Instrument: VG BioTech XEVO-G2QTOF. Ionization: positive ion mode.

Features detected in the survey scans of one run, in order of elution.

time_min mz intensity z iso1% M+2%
0.77 840.849 6.1e2 - - -
0.77 499.909 5.9e2 - - -
0.77 413.931 4.7e2 - - -
0.77 266.018 4.5e2 - - -
0.77 454.900 4.1e2 - - -
0.78 468.914 7.9e2 - - -
0.78 497.910 7.1e2 - - -
0.78 355.932 6.2e2 - - -
0.78 869.860 5.8e2 - - -
0.78 186.956 3.6e2 - - -
0.78 784.868 3.6e2 - - -
0.78 841.839 3.6e2 - - -
0.78 157.016 8.0e2 - - -
0.78 271.948 7.9e2 - - -
0.78 272.944 5.2e2 - - -
0.78 423.949 4.1e2 - - -
0.78 316.947 3.8e2 - - -
0.78 451.907 8.9e2 - - -
0.78 527.903 5.2e2 - - -
0.78 643.891 8.6e2 - - -
0.78 204.965 6.0e2 - - -
0.78 453.902 5.4e2 - - -
0.78 469.913 3.8e2 - - -
0.78 526.894 6.1e2 - - -
0.79 203.969 6.7e2 - - -
0.79 234.179 4.4e2 - - -
0.79 146.165 8.6e2 - - -
0.79 234.183 3.4e2 - - -
0.79 436.873 4.7e2 - - -
0.80 436.856 5.4e2 - - -
0.80 519.808 9.3e2 - - -
0.80 324.864 9.1e2 - - -
0.80 688.747 4.3e2 - - -
0.80 522.826 3.6e2 - - -
0.80 604.774 8.6e2 - - -
0.80 602.780 7.8e2 - - -
0.80 742.673 7.7e2 - - -
0.80 574.759 6.7e2 - - -
0.80 854.662 5.1e2 - - -
0.80 686.727 3.6e2 - - -
0.80 574.744 6.7e2 - - -
0.80 658.703 5.5e2 - - -
0.81 492.787 4.9e2 - - -
0.81 824.634 4.5e2 - - -
0.81 740.674 9.1e2 1 35 -
0.81 712.664 4.8e2 - - -
0.81 826.641 5.0e2 - - -
0.81 1105.485 3.9e2 1 69 -
0.81 962.549 9.2e2 - - -
0.81 546.714 5.5e2 - - -
0.81 908.610 4.1e2 - - -
0.81 1021.525 3.8e2 - - -
0.81 1130.496 3.6e2 - - -
0.81 1162.463 3.6e2 - - -
0.81 1330.406 3.6e2 - - -
0.81 1188.444 4.3e2 - - -
0.81 1217.443 4.3e2 - - -
0.81 1342.376 3.5e2 - - -
0.81 1076.526 3.5e2 - - -
0.82 1006.520 8.1e2 - - -
0.82 965.526 5.7e2 - - -
0.82 1133.480 4.7e2 - - -
0.82 293.848 4.0e2 - - -
0.82 1130.458 9.3e2 - - -
0.82 796.605 8.4e2 1 20 -
0.82 1047.523 5.2e2 - - -
0.82 1468.308 5.1e2 1 61 -
0.82 1134.442 4.9e2 - - -
0.82 1004.523 4.9e2 - - -
0.82 1356.366 4.2e2 1 49 -
0.82 1047.501 9.5e2 - - -
0.82 921.556 6.3e2 - - -
0.82 1258.397 4.4e2 - - -
0.82 1049.482 4.2e2 - - -
0.82 1090.459 3.7e2 - - -
0.82 879.564 3.6e2 - - -
0.82 1383.342 3.5e2 - - -
0.82 1384.342 8.7e2 - - -
0.82 880.600 7.8e2 - - -
0.82 1216.401 7.6e2 1 75 -
0.82 1215.424 6.5e2 - - -
0.82 920.557 5.6e2 - - -
0.82 1005.494 4.0e2 - - -
0.82 274.875 3.5e2 - - -
0.82 1298.367 3.4e2 - - -
0.82 1300.388 9.0e2 1 39 -
0.82 1006.501 7.8e2 - - -
0.82 1089.479 7.2e2 1 108 61
0.82 210.883 6.6e2 - - -
0.82 1386.339 6.0e2 - - -
0.82 1214.422 5.3e2 - - -
0.82 922.575 5.2e2 - - -
0.82 459.763 3.8e2 - - -
0.83 1131.446 8.1e2 - - -
0.83 1173.446 5.9e2 1 92 -
0.83 1300.364 5.8e2 1 72 70
0.83 1257.409 4.3e2 1 83 102
0.83 545.749 4.0e2 - - -
0.83 1382.340 3.7e2 1 61 -
0.83 1172.430 3.7e2 - - -
0.83 963.534 1.0e3 - - -
0.83 1005.531 7.7e2 1 64 -
0.83 923.550 4.2e2 1 65 -
0.83 837.593 3.6e2 - - -
0.83 1052.467 3.6e2 - - -
0.83 1130.480 7.5e2 - - -
0.83 632.651 5.8e2 - - -
0.83 882.582 5.4e2 - - -
0.83 1136.455 4.0e2 - - -
0.83 630.703 3.6e2 - - -
0.83 376.809 8.3e2 - - -
0.83 1218.420 5.8e2 - - -
0.83 712.632 4.2e2 - - -
0.83 462.762 5.4e2 - - -
0.83 798.629 3.6e2 - - -
0.84 331.875 5.3e2 - - -
0.84 958.509 4.2e2 - - -
0.84 870.539 3.4e2 - - -
0.84 716.628 4.2e2 - - -
0.84 618.670 4.0e2 - - -
0.84 123.927 3.7e2 - - -
0.84 702.621 3.5e2 - - -
0.84 786.581 5.3e2 - - -
0.84 464.727 4.7e2 - - -
0.84 349.887 4.4e2 - - -
0.84 870.558 4.2e2 - - -
0.84 251.029 3.5e2 - - -
0.84 296.806 6.4e2 - - -
0.84 196.857 5.9e2 - - -
0.84 522.675 5.7e2 - - -
0.84 265.923 4.1e2 - - -
0.84 382.760 4.0e2 - - -
0.84 349.879 3.7e2 - - -
0.84 165.967 7.5e2 - - -
0.84 333.885 3.7e2 - - -
0.85 208.974 6.4e2 - - -
0.85 221.028 6.2e2 - - -
0.85 291.973 6.6e2 - - -
0.85 335.868 6.2e2 - - -
0.85 323.844 5.0e2 - - -
0.85 410.983 4.7e2 - - -
0.85 455.015 8.8e2 - - -
0.85 222.029 5.8e2 - - -
0.85 457.010 5.7e2 - - -
0.85 336.690 5.6e2 - - -
0.85 410.989 4.4e2 - - -
0.86 335.860 4.8e2 - - -
0.86 383.832 4.3e2 - - -
0.86 260.763 3.7e2 - - -
0.86 309.056 4.6e2 - - -
0.86 286.141 3.8e2 - - -
0.86 397.869 3.7e2 - - -
0.86 286.784 3.6e2 - - -
0.86 337.858 3.5e2 - - -
0.86 185.031 6.2e2 - - -
0.86 174.899 4.3e2 - - -
0.86 399.143 4.3e2 - - -
0.86 251.040 3.7e2 - - -
0.86 304.150 8.9e2 - - -
0.86 279.041 4.8e2 - - -
0.87 304.157 6.1e2 - - -
0.87 160.097 5.6e2 - - -
0.87 517.008 5.6e2 - - -
0.87 186.020 3.9e2 - - -
0.87 286.137 3.9e2 - - -
0.87 397.858 3.6e2 - - -
0.87 173.127 3.5e2 - - -
0.87 279.048 9.8e2 - - -
0.87 186.016 7.0e2 - - -
0.87 335.071 6.3e2 - - -
0.87 309.053 3.5e2 - - -
0.87 116.032 3.4e2 - - -
0.87 81.033 8.8e2 - - -
0.87 490.178 5.6e2 - - -
0.88 120.065 8.3e2 - - -
0.88 357.026 6.6e2 - - -
0.88 116.035 5.2e2 - - -
0.88 251.037 5.4e2 - - -
0.88 120.068 4.6e2 - - -
0.88 97.028 1.0e3 - - -
0.89 134.081 6.9e2 - - -
0.89 259.117 4.7e2 - - -
0.89 335.078 6.4e2 - - -
0.89 256.128 5.0e2 - - -
0.89 175.064 6.4e2 - - -
0.89 173.017 4.8e2 - - -
0.89 99.044 5.3e2 - - -
0.89 115.042 3.7e2 - - -
0.89 143.082 8.0e2 - - -
0.89 250.041 5.1e2 - - -
0.89 174.884 4.2e2 - - -
0.89 139.041 3.6e2 - - -
0.90 335.072 6.5e2 1 19 -
0.90 323.978 4.2e2 - - -
0.90 414.051 3.9e2 - - -
0.90 294.005 7.6e2 - - -
0.90 221.024 4.7e2 - - -
0.90 305.973 3.8e2 - - -
0.90 564.213 4.2e2 - - -
0.90 225.015 3.9e2 - - -
0.90 294.003 7.3e2 1 31 -
0.90 175.060 7.3e2 - - -
0.90 174.888 6.5e2 - - -
0.90 233.987 4.3e2 - - -
0.91 174.076 6.9e2 1 20 -
0.91 204.086 4.0e2 - - -
0.91 158.961 4.0e2 - - -
0.91 353.087 1.0e3 - - -
0.91 323.979 3.6e2 - - -
0.92 331.955 4.1e2 - - -
0.92 258.108 6.3e2 - - -
0.92 128.951 4.2e2 - - -
0.92 166.086 6.6e2 - - -
0.92 233.984 5.5e2 - - -
0.92 130.966 3.5e2 - - -
0.92 323.077 7.3e2 - - -
0.92 111.046 4.5e2 - - -
0.92 495.003 5.0e2 - - -
0.92 494.009 4.3e2 - - -
0.93 323.072 9.3e2 1 14 -
0.93 128.105 4.2e2 - - -
0.93 458.183 8.0e2 - - -
0.93 384.078 5.1e2 - - -
0.93 335.976 3.7e2 - - -
0.93 463.063 3.6e2 - - -
0.93 95.049 3.6e2 - - -
0.93 558.096 6.5e2 - - -
0.93 124.039 5.9e2 - - -
0.93 186.076 5.6e2 - - -
0.93 723.210 4.1e2 - - -
0.93 384.092 3.9e2 - - -
0.93 174.039 8.5e2 - - -
0.93 306.003 7.2e2 - - -
0.93 476.161 6.0e2 - - -
0.93 228.057 5.0e2 - - -
0.93 645.162 3.8e2 - - -
0.93 494.020 3.4e2 - - -
0.94 174.042 7.4e2 - - -
0.94 354.114 4.7e2 - - -
0.94 652.217 3.8e2 - - -
0.94 490.167 8.2e2 - - -
0.94 723.188 5.8e2 - - -
0.94 95.050 5.5e2 - - -
0.94 525.162 4.8e2 - - -
0.94 326.121 4.1e2 - - -
0.94 229.157 3.8e2 - - -
0.94 289.091 1.0e3 1 24 -
0.94 783.217 5.7e2 - - -
0.94 486.033 3.6e2 - - -
0.94 414.045 8.3e2 - - -
0.94 190.107 6.4e2 - - -
0.94 441.097 5.3e2 - - -
0.94 441.106 8.5e2 - - -
0.94 541.638 4.3e2 - - -
0.94 101.023 3.4e2 - - -
0.95 225.016 7.9e2 - - -
0.95 577.106 5.7e2 - - -
0.95 696.220 4.9e2 - - -
0.95 505.178 4.7e2 - - -
0.95 253.074 4.1e2 - - -
0.95 705.188 3.9e2 - - -
0.95 712.205 7.2e2 1 38 -
0.95 344.135 7.0e2 - - -
0.95 384.085 5.5e2 - - -
0.95 199.065 3.5e2 - - -
0.95 525.168 7.3e2 1 48 -
0.95 271.082 6.6e2 - - -
0.95 545.138 4.9e2 - - -
0.95 686.249 4.2e2 - - -
0.95 259.082 3.7e2 - - -
0.95 900.203 3.6e2 1 42 -
0.95 696.231 3.6e2 - - -
0.95 256.082 9.9e2 - - -
0.95 370.084 7.2e2 2 33 -
0.95 494.011 3.8e2 - - -
0.95 271.077 3.4e2 - - -
0.95 129.018 8.7e2 - - -
0.95 397.042 7.2e2 - - -
0.95 837.114 6.4e2 - - -
0.95 189.039 7.1e2 - - -
0.95 231.097 6.8e2 - - -
0.95 836.126 6.3e2 - - -
0.95 245.113 4.5e2 - - -
0.95 175.024 4.0e2 - - -
0.95 370.092 3.5e2 - - -
0.96 289.094 8.6e2 - - -
0.96 186.113 6.7e2 - - -
0.96 525.669 4.9e2 1 37 -
0.96 354.611 3.7e2 - - -
0.96 189.034 3.7e2 - - -
0.96 523.198 3.6e2 - - -
0.96 414.044 8.1e2 - - -
0.96 307.080 7.1e2 - - -
0.96 307.099 6.3e2 - - -
0.96 723.197 5.8e2 - - -
0.96 137.058 4.3e2 - - -
0.96 225.013 7.1e2 - - -
0.96 277.031 4.7e2 - - -
0.96 365.111 4.3e2 - - -
0.96 175.108 3.9e2 - - -
0.96 158.119 3.8e2 - - -
0.96 128.071 4.9e2 - - -
0.96 354.107 9.0e2 - - -
0.96 229.155 7.1e2 - - -
0.96 289.089 6.4e2 - - -
0.96 206.101 4.8e2 - - -
0.96 805.180 4.0e2 - - -
0.97 225.018 4.6e2 - - -
0.97 276.999 4.1e2 - - -
0.97 337.090 6.6e2 - - -
0.97 332.132 6.6e2 - - -
0.97 525.158 4.3e2 - - -
0.97 306.008 3.8e2 - - -
0.97 378.024 3.6e2 - - -
0.97 204.093 3.4e2 - - -
0.97 273.083 3.4e2 - - -
0.97 738.163 7.0e2 - - -
0.97 460.215 6.9e2 - - -
0.97 289.093 5.4e2 - - -
0.97 738.137 5.4e2 - - -
0.97 463.068 4.7e2 - - -
0.97 664.107 3.8e2 - - -
0.98 837.118 5.5e2 - - -
0.98 277.029 7.6e2 - - -
0.98 344.099 4.0e2 - - -
0.98 346.050 3.5e2 - - -
0.98 335.071 8.4e2 - - -
0.98 368.010 3.7e2 - - -
0.98 277.937 4.9e2 - - -
0.98 370.084 3.9e2 - - -
0.98 175.025 3.5e2 - - -
0.99 72.081 9.1e2 - - -
0.99 162.021 8.8e2 - - -
0.99 495.014 8.0e2 1 23 -
0.99 322.968 4.0e2 - - -
0.99 461.205 3.8e2 - - -
0.99 143.034 4.5e2 - - -
0.99 324.014 5.3e2 - - -
0.99 306.004 5.4e2 - - -
0.99 277.033 7.8e2 - - -
1.00 128.104 4.6e2 - - -
1.00 337.095 3.7e2 - - -
1.00 335.076 6.5e2 - - -
1.00 139.041 3.6e2 - - -
1.00 346.049 3.5e2 - - -
1.00 89.024 3.4e2 - - -
1.00 368.004 3.4e2 - - -
1.01 72.081 6.4e2 - - -
1.01 405.009 5.7e2 - - -
1.01 229.976 3.5e2 - - -
1.01 85.029 6.8e2 - - -
1.01 157.014 6.8e2 - - -
1.01 186.110 4.1e2 - - -
1.01 344.090 5.5e2 - - -
1.01 463.059 6.1e2 - - -
1.02 116.071 6.0e2 - - -
1.02 322.969 3.8e2 - - -
1.02 172.061 3.4e2 - - -
1.02 306.004 4.6e2 - - -
1.02 175.026 4.6e2 - - -
1.02 335.074 4.1e2 - - -
1.03 307.097 3.6e2 - - -
1.03 216.968 3.9e2 - - -
1.03 144.099 4.5e2 - - -
1.03 396.047 4.3e2 - - -
1.04 130.120 4.7e2 - - -
1.04 230.990 5.5e2 - - -
1.04 202.949 4.6e2 - - -
1.04 309.092 7.5e2 - - -
1.04 157.012 5.6e2 - - -
1.04 285.912 5.4e2 - - -
1.05 405.007 3.6e2 - - -
1.05 115.038 4.8e2 - - -
1.05 144.104 3.5e2 - - -
1.05 275.990 6.1e2 - - -
1.08 202.952 6.6e2 - - -
1.08 321.966 6.1e2 - - -
1.08 162.023 4.2e2 - - -
1.09 202.948 6.7e2 - - -
1.09 396.033 4.0e2 - - -
1.09 322.973 5.1e2 - - -
1.09 286.924 3.9e2 - - -
1.09 89.024 4.0e2 - - -
1.09 309.095 4.7e2 - - -
1.10 277.938 8.7e2 - - -
1.10 113.963 3.6e2 - - -
1.10 131.033 3.5e2 - - -
1.10 321.962 9.4e2 - - -
1.10 322.967 6.5e2 - - -
1.11 277.933 1.0e3 - - -
1.11 177.955 4.7e2 - - -
1.11 229.976 5.6e2 - - -
1.11 263.019 6.0e2 - - -
1.11 277.946 4.6e2 - - -
1.11 148.060 4.6e2 - - -
1.11 393.982 3.5e2 - - -
1.12 381.081 4.7e2 - - -
1.12 101.022 3.5e2 - - -
1.12 130.966 5.4e2 - - -
1.12 141.955 3.9e2 - - -
